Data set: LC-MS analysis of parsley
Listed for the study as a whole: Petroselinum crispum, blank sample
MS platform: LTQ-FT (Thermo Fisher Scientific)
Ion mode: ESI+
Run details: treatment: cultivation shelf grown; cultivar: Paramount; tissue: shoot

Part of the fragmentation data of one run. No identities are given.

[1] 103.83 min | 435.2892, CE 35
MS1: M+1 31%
- over 70%: 417.312
- 30 to 70%: 399.299
- 10 to 30%: 159.063; 166.985; 233.122; 277.198; 289.218; 295.001; 299.221; 377.280

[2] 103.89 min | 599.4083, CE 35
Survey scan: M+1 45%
- over 70%: 507.413
- 10 to 30%: 221.141; 581.581
- up to 10%: 209.129; 281.231; 359.234; 391.334; 441.339; 489.515; 563.536

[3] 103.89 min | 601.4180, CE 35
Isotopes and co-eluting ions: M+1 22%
- over 70%: 508.476; 582.476
- 30 to 70%: 507.599; 509.471
- 10 to 30%: 221.148; 564.512; 583.551
- up to 10%: 222.196; 392.409; 442.323

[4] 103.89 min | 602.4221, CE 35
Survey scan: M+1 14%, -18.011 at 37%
- over 70%: 509.443; 583.475
- 30 to 70%: 510.419
- 10 to 30%: 221.154; 222.198; 508.480; 584.547
- up to 10%: 378.378; 379.383; 565.545

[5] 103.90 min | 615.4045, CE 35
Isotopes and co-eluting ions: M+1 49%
- over 70%: 523.404
- 30 to 70%: 597.481
- 10 to 30%: 221.147; 286.229; 287.351; 377.349; 524.451; 598.496
- up to 10%: 207.096; 505.565

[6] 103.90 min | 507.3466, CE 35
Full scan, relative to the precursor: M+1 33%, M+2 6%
- over 70%: 281.225; 489.460
- 30 to 70%: 221.179; 299.235; 415.334
- 10 to 30%: 207.117; 209.135; 223.137; 233.136; 471.496

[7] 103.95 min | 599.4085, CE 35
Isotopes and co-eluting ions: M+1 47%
- over 70%: 507.474
- 10 to 30%: 221.058; 581.562
- up to 10%: 209.140; 281.233; 377.433; 415.355; 441.432; 493.488; 563.586

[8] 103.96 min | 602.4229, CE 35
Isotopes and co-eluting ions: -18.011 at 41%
- over 70%: 509.475; 583.477
- 30 to 70%: 508.562; 510.521; 584.586
- 10 to 30%: 222.179
- up to 10%: 221.142; 378.413; 565.484; 566.594

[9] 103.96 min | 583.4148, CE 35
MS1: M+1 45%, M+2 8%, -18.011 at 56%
- over 70%: 565.566
- 30 to 70%: 491.521; 564.930
- 10 to 30%: 221.048; 375.420; 403.378; 490.480; 547.506
- up to 10%: 207.080; 283.320

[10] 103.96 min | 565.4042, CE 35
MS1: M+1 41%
- over 70%: 473.490; 547.468
- 30 to 70%: 221.038; 357.370; 385.300
- 10 to 30%: 209.164; 247.089; 263.210; 299.239; 509.457

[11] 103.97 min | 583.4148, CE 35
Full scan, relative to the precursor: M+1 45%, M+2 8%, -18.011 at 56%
- over 70%: 565.496
- 30 to 70%: 566.499
- 10 to 30%: 221.093; 357.251; 375.283; 403.369; 491.446; 547.413
- up to 10%: 492.453; 527.405

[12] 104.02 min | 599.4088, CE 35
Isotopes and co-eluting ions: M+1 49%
- over 70%: 507.439
- 30 to 70%: 508.461; 581.454
- 10 to 30%: 221.155; 563.517; 582.473
- up to 10%: 236.952; 281.237; 391.286; 441.311

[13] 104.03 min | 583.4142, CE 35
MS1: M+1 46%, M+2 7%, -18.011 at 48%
- over 70%: 565.475
- 10 to 30%: 221.167; 375.223; 403.360; 491.457; 547.487; 564.830
- up to 10%: 209.139; 357.404; 509.417

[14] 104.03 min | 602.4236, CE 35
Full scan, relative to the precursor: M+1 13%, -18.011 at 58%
- over 70%: 509.438; 583.460
- 30 to 70%: 508.500; 510.475; 584.583
- 10 to 30%: 222.239
- up to 10%: 234.153; 378.395; 442.464; 565.474

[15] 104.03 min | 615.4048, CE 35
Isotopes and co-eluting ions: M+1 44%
- over 70%: 524.446
- 30 to 70%: 221.154; 598.467; 599.613
- 10 to 30%: 286.174; 287.226; 378.387; 523.463; 525.510; 580.461

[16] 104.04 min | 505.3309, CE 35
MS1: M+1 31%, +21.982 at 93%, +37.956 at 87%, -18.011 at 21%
- over 70%: 487.323
- 30 to 70%: 269.200; 405.415
- 10 to 30%: 217.212; 232.023; 267.120; 271.273; 343.149; 431.446; 469.400

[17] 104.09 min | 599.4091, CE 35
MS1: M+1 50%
- over 70%: 507.431
- 30 to 70%: 581.482
- 10 to 30%: 221.046; 508.442; 563.471; 582.600
- up to 10%: 209.213; 233.173; 391.357; 441.345

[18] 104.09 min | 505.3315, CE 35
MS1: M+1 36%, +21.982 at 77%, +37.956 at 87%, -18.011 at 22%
- over 70%: 487.292
- 30 to 70%: 405.352
- 10 to 30%: 269.224; 323.232; 387.294; 393.274; 469.330
- up to 10%: 149.093; 271.233; 283.200

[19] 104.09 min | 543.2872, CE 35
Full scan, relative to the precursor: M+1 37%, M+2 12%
- over 70%: 409.168

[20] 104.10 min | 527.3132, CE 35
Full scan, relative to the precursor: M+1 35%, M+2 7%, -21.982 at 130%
- over 70%: 393.256

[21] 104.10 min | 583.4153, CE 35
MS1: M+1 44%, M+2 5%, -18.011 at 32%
- over 70%: 565.478
- 10 to 30%: 375.381; 547.463
- up to 10%: 221.069; 297.277; 301.324; 357.344; 403.453; 491.442; 509.377

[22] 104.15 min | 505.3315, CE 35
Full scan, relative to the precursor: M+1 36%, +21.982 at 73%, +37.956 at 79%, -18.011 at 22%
- over 70%: 487.303
- 30 to 70%: 405.276
- 10 to 30%: 269.258; 323.202; 389.363; 393.304; 469.322
- up to 10%: 149.063; 271.276; 337.265

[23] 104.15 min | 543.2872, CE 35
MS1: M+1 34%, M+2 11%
- over 70%: 409.175

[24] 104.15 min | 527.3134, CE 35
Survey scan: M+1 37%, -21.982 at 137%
- over 70%: 393.250

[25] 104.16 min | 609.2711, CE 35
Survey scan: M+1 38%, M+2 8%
- over 70%: 591.355
- 10 to 30%: 531.383
- up to 10%: 515.462; 559.346

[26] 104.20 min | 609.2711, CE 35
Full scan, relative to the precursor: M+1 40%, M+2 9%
- over 70%: 591.346
- 10 to 30%: 531.447
- up to 10%: 515.476; 559.401

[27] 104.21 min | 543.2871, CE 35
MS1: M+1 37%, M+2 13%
- over 70%: 409.181

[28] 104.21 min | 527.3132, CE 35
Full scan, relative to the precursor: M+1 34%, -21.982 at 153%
- over 70%: 393.276

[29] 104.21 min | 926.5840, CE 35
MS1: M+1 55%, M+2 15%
- over 70%: 585.405; 727.668; 839.545; 867.873
- 30 to 70%: 528.710; 549.721; 592.418; 599.329; 791.807; 907.382

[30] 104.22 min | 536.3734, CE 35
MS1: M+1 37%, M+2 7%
- over 70%: 492.884; 518.864; 522.410
- 30 to 70%: 464.247; 493.554; 499.977; 505.516; 507.541; 517.594
- 10 to 30%: 446.226

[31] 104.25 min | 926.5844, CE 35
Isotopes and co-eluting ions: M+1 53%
- over 70%: 867.900; 907.794
- 10 to 30%: 614.728; 630.440; 632.401; 688.680; 809.431; 879.806; 908.400; 909.119

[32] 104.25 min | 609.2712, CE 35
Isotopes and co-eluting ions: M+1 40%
- over 70%: 591.340
- 10 to 30%: 531.334
- up to 10%: 515.425; 559.354

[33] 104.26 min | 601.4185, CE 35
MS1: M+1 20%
- over 70%: 508.434; 582.498
- 10 to 30%: 221.214; 507.561; 509.516; 564.494; 583.451
- up to 10%: 222.163; 392.329; 442.348

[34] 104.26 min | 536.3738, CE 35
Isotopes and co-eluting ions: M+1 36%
- over 70%: 517.359; 518.235
- 30 to 70%: 392.673; 424.292; 475.172; 477.297; 478.177; 489.372; 522.438
- 10 to 30%: 179.158

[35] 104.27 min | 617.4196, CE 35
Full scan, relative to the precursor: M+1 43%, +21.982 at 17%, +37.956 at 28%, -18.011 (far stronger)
- over 70%: 524.445; 598.494
- 30 to 70%: 221.091; 523.370; 599.526
- 10 to 30%: 222.174; 286.265; 287.264; 525.537; 580.515

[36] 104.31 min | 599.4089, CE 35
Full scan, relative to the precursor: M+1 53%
- over 70%: 507.465
- 30 to 70%: 581.475
- 10 to 30%: 221.180
- up to 10%: 209.182; 281.186; 299.232; 391.383; 441.488; 489.476; 563.649

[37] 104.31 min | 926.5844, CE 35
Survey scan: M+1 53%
- over 70%: 907.680
- 30 to 70%: 503.556; 773.874; 868.804; 908.772
- 10 to 30%: 697.707; 761.535; 849.834; 867.840; 879.899

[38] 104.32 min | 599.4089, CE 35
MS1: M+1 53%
- over 70%: 508.450
- 30 to 70%: 582.494
- 10 to 30%: 221.041; 507.417; 509.494; 564.531; 583.463
- up to 10%: 222.177; 365.307; 378.328

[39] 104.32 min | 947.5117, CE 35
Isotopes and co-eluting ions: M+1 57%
- over 70%: 669.406
- 10 to 30%: 697.407; 785.694
- up to 10%: 711.804; 713.479; 715.700; 879.508; 887.805; 929.290; 929.956

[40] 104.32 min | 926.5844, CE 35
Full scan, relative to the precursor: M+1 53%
- over 70%: 585.376
- 30 to 70%: 869.789; 909.746
- 10 to 30%: 729.693; 739.857; 792.533; 865.836; 867.701; 868.756; 908.854

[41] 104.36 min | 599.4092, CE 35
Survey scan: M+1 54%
- over 70%: 507.373
- 30 to 70%: 581.462
- 10 to 30%: 221.106
- up to 10%: 233.242; 281.199; 377.368; 441.331; 489.347; 493.346; 563.533

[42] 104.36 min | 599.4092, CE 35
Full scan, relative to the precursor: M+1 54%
- over 70%: 508.454; 582.438
- 10 to 30%: 221.250; 507.407; 509.470; 564.414; 583.541
- up to 10%: 222.119; 392.369; 442.456

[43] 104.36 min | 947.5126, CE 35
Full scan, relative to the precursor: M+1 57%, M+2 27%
- over 70%: 669.319
- 30 to 70%: 697.426
- up to 10%: 539.281; 635.487; 747.587; 785.298; 835.567; 886.648; 902.729; 929.382

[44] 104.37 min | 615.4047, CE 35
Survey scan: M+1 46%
- over 70%: 523.465
- 30 to 70%: 597.481
- 10 to 30%: 221.204; 233.210; 286.268; 287.265; 579.559
- up to 10%: 285.230; 377.231; 389.271

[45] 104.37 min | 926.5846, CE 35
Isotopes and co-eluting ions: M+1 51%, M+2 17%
- over 70%: 585.599
- 10 to 30%: 311.253; 567.566; 742.648; 747.503; 792.662; 867.176; 868.959; 869.942; 908.853

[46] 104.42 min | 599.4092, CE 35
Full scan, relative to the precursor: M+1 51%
- over 70%: 507.417
- 30 to 70%: 581.538
- 10 to 30%: 221.194
- up to 10%: 281.246; 299.233; 377.381; 391.380; 441.341; 493.400; 563.520

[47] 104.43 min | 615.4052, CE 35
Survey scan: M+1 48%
- over 70%: 523.433
- 30 to 70%: 286.200; 597.432
- 10 to 30%: 221.048; 377.311; 389.404; 579.471
- up to 10%: 207.102; 285.244; 299.347

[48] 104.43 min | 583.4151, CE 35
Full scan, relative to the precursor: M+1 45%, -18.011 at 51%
- over 70%: 565.505
- 30 to 70%: 491.515
- 10 to 30%: 221.110; 375.323; 547.381; 564.685
- up to 10%: 207.164; 403.277; 490.684; 509.417

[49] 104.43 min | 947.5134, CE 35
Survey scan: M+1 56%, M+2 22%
- over 70%: 669.433
- 10 to 30%: 697.383
- up to 10%: 581.332; 603.318; 762.118; 785.602; 797.662; 828.893; 889.644; 928.706

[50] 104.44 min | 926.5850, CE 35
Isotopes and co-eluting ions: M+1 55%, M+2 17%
- over 70%: 585.487
- 10 to 30%: 567.429; 729.642; 867.454; 868.735; 908.949; 909.748
- up to 10%: 335.393; 841.692; 869.793

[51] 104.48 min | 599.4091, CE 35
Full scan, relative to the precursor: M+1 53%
- over 70%: 507.418
- 30 to 70%: 508.461; 581.463
- 10 to 30%: 221.095; 582.534
- up to 10%: 281.226; 377.243; 391.407; 441.428; 563.528

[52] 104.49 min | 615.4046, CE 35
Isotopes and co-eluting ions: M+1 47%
- over 70%: 523.352
- 30 to 70%: 286.216; 597.556
- 10 to 30%: 221.214; 285.205; 377.279
- up to 10%: 233.162; 389.373; 407.436; 579.505

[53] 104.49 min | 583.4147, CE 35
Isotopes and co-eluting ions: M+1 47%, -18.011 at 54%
- over 70%: 565.471
- 30 to 70%: 491.450
- 10 to 30%: 221.102; 375.385; 547.710; 564.496
- up to 10%: 349.266; 357.345; 403.358; 490.297

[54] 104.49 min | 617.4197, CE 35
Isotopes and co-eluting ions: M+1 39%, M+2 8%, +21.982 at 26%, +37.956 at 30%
- over 70%: 524.375; 598.478
- 30 to 70%: 221.169; 286.191; 599.548
- 10 to 30%: 222.189; 287.302; 523.430; 525.452; 581.493

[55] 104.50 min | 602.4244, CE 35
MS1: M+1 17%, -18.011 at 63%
- over 70%: 509.427; 583.431
- 30 to 70%: 510.423; 584.593
- 10 to 30%: 221.206; 222.148; 378.342; 508.457
- up to 10%: 365.382; 565.499

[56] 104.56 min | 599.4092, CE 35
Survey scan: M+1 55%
- over 70%: 507.384
- 30 to 70%: 581.504
- 10 to 30%: 221.113; 508.466; 582.605
- up to 10%: 281.168; 377.256; 391.370; 441.261; 563.582

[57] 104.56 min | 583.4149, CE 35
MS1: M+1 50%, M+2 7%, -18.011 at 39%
- over 70%: 565.591
- 30 to 70%: 491.469
- 10 to 30%: 221.074; 283.169; 375.424; 547.590; 564.720
- up to 10%: 209.243; 249.138; 509.530

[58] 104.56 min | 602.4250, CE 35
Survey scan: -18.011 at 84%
- over 70%: 509.540; 583.505
- 30 to 70%: 508.568
- 10 to 30%: 221.052; 222.161; 510.556; 565.514; 584.548
- up to 10%: 366.286; 379.370

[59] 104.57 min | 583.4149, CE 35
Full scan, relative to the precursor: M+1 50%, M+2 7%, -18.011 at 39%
- over 70%: 565.453
- 30 to 70%: 491.386; 566.512
- 10 to 30%: 221.180; 247.171; 375.385; 547.467; 567.332
- up to 10%: 239.219; 509.533

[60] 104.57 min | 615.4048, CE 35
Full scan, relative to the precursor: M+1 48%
- over 70%: 523.398
- 30 to 70%: 524.409; 597.495
- 10 to 30%: 207.180; 221.158; 286.189; 287.273; 389.420; 598.492
- up to 10%: 233.216

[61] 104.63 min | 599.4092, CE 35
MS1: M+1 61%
- over 70%: 507.397
- 30 to 70%: 581.492
- 10 to 30%: 221.009; 508.410; 582.520
- up to 10%: 233.192; 365.333; 377.382; 441.501; 563.616

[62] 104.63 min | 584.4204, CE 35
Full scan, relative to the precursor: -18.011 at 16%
- over 70%: 565.533
- 30 to 70%: 491.450; 566.474; 567.431
- 10 to 30%: 167.104; 221.148; 237.210; 375.385; 492.374; 547.412

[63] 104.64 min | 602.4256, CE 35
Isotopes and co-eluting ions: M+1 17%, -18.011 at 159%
- over 70%: 509.463; 583.456
- 30 to 70%: 508.546
- 10 to 30%: 221.117; 222.099; 223.198; 510.462; 521.412; 565.535; 584.550

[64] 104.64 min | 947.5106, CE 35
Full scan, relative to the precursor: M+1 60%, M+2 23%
- over 70%: 669.373
- 10 to 30%: 670.347; 697.442; 929.591
- up to 10%: 354.370; 698.441; 821.603; 877.628; 887.925; 889.676

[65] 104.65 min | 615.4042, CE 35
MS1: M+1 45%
- over 70%: 523.420
- 30 to 70%: 597.484
- 10 to 30%: 221.188; 286.256; 287.295; 378.393; 524.527; 579.532; 598.589
- up to 10%: 389.438

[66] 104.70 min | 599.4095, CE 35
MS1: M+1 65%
- over 70%: 508.444
- 30 to 70%: 507.406; 582.477
- 10 to 30%: 221.161; 352.240; 509.452; 520.373; 564.556; 583.525
- up to 10%: 222.121

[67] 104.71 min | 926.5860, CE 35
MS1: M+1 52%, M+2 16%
- over 70%: 867.692; 868.776
- 30 to 70%: 791.532; 907.788; 908.898
- 10 to 30%: 797.633; 824.802; 838.051; 865.863; 879.694

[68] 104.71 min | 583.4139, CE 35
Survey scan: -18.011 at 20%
- over 70%: 565.487
- 30 to 70%: 491.555; 492.464; 566.506; 567.360
- 10 to 30%: 167.155; 221.218; 403.225; 404.364; 547.514

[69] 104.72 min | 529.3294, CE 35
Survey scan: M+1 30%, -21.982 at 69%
- over 70%: 393.257; 395.300
- up to 10%: 511.477

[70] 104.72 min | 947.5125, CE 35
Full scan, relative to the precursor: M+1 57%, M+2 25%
- over 70%: 669.393
- 10 to 30%: 670.490; 697.353; 698.420; 785.336; 930.045
- up to 10%: 654.490; 786.407; 859.146; 903.214

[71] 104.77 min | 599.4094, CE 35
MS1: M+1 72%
- over 70%: 507.459
- 30 to 70%: 581.626
- 10 to 30%: 221.114
- up to 10%: 233.144; 377.344; 391.331; 441.291; 489.438; 563.493; 580.988

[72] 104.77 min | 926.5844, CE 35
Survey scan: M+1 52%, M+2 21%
- over 70%: 791.604; 867.569; 907.655
- 30 to 70%: 868.657; 879.847; 908.657
- 10 to 30%: 507.841; 669.518; 792.467; 866.146

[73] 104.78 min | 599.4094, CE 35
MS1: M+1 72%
- over 70%: 508.440
- 30 to 70%: 582.497
- 10 to 30%: 220.997; 507.358; 509.415; 520.331; 564.523; 583.559
- up to 10%: 352.344; 490.301

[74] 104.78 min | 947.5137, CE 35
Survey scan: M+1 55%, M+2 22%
- over 70%: 669.352
- 30 to 70%: 697.137
- 10 to 30%: 566.519; 697.753; 914.855; 928.580; 929.744
- up to 10%: 878.903; 886.631; 897.552

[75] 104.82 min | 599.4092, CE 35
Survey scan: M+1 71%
- over 70%: 507.450
- 30 to 70%: 581.472
- 10 to 30%: 221.177; 563.524
- up to 10%: 299.252; 373.441; 377.258; 391.371; 441.429; 489.401

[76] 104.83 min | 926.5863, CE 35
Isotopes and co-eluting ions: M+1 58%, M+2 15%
- over 70%: 907.649
- 30 to 70%: 791.674; 867.838; 868.831; 908.611
- 10 to 30%: 615.848; 669.522; 673.768; 761.564; 825.848

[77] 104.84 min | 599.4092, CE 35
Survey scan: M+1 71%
- over 70%: 508.455; 582.504
- 30 to 70%: 507.658
- 10 to 30%: 221.094; 352.244; 509.501; 520.497; 564.492; 583.547
- up to 10%: 222.087

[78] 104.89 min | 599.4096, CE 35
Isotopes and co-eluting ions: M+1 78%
- over 70%: 507.408
- 30 to 70%: 581.481
- 10 to 30%: 221.198
- up to 10%: 281.236; 377.339; 391.372; 415.489; 441.433; 489.431; 563.587

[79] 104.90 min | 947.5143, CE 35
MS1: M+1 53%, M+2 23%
- over 70%: 669.498
- 30 to 70%: 697.399
- 10 to 30%: 565.520; 566.308; 668.846; 785.527; 886.695; 901.653; 929.003; 929.673

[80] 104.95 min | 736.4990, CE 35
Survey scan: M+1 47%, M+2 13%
- over 70%: 677.019; 717.825; 718.836
- 30 to 70%: 331.222; 333.292; 355.272; 523.459; 524.458; 690.336; 704.845

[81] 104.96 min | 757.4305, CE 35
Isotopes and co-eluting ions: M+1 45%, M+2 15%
- over 70%: 507.262; 739.753
- 30 to 70%: 569.666; 655.465; 698.752
- 10 to 30%: 505.362; 669.620; 689.508; 713.740; 738.663

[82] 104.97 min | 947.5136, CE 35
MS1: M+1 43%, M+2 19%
- over 70%: 669.341
- 30 to 70%: 697.437
- 10 to 30%: 565.545; 566.464; 634.836; 785.599; 928.679; 929.663
- up to 10%: 826.974; 901.712

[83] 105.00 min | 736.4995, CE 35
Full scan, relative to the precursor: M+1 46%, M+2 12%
- over 70%: 718.699
- 30 to 70%: 523.510; 601.045
- 10 to 30%: 235.232; 310.250; 453.230; 524.543; 626.584; 676.355; 690.610

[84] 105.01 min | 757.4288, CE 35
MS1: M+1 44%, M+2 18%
- over 70%: 507.390
- 30 to 70%: 699.817; 738.565; 739.446
- 10 to 30%: 344.989; 405.272; 483.277; 487.266; 657.621; 698.826

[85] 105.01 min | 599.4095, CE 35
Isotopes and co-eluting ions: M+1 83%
- over 70%: 507.388
- 30 to 70%: 508.472; 581.504
- 10 to 30%: 221.108; 582.507
- up to 10%: 299.288; 377.153; 441.423; 449.284; 520.471

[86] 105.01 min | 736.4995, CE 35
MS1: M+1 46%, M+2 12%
- over 70%: 719.297
- 30 to 70%: 677.589
- 10 to 30%: 513.577; 523.361; 529.274; 565.441; 583.479; 661.615; 663.629; 693.603

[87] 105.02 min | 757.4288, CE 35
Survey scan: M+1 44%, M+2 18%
- over 70%: 507.325
- 10 to 30%: 508.230; 699.683
- up to 10%: 281.282; 525.403; 599.661; 613.503; 669.513; 739.461; 740.504

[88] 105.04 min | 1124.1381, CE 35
- over 70%: 905.814

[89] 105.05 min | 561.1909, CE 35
- over 70%: 326.397; 447.467; 514.470; 542.364
- 30 to 70%: 185.011; 358.404; 376.352; 389.469; 428.294; 543.645

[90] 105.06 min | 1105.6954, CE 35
- over 70%: 875.336

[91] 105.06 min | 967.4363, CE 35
- over 70%: 433.373; 949.625
- 30 to 70%: 775.431; 877.446; 906.546
- 10 to 30%: 373.019; 565.519; 804.563; 920.153
- up to 10%: 425.177

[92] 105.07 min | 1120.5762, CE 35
- over 70%: 874.506; 1001.985
- 30 to 70%: 577.595; 1027.495; 1105.130

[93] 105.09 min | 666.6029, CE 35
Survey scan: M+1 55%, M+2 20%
- over 70%: 648.300; 649.064
- 30 to 70%: 552.596; 570.881
- 10 to 30%: 333.986; 423.857; 436.931; 521.547; 630.821; 639.379

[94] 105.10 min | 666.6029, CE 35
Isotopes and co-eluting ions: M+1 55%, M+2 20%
- over 70%: 625.455; 649.948
- 30 to 70%: 399.312; 639.910; 649.167
- 10 to 30%: 468.677; 479.424; 548.034; 631.374; 638.522

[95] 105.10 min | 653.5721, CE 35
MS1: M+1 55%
- over 70%: 635.337; 636.882; 643.918
- 30 to 70%: 355.279; 383.349; 406.984; 415.196; 521.310; 549.010; 612.375

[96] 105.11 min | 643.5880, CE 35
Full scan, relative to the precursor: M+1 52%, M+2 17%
- over 70%: 625.109
- 10 to 30%: 525.376; 556.585; 597.216; 599.581; 601.987; 607.474; 620.732; 626.198; 627.683

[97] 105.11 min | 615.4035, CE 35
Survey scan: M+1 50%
- over 70%: 523.542; 597.386
- 10 to 30%: 221.169; 286.266; 557.558; 574.203; 579.462
- up to 10%: 233.097; 487.483; 606.359

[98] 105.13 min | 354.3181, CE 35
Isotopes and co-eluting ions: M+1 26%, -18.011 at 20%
- over 70%: 313.189
- 30 to 70%: 331.052
- 10 to 30%: 267.038
- up to 10%: 111.102; 129.089; 285.012; 295.208; 313.900; 339.128

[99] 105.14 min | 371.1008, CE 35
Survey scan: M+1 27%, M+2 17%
- over 70%: 355.133
- up to 10%: 329.757; 353.279

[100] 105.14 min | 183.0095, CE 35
- over 70%: 141.844
- 10 to 30%: 155.029; 161.064
- up to 10%: 138.978; 139.892; 153.059; 154.047; 165.082; 168.033
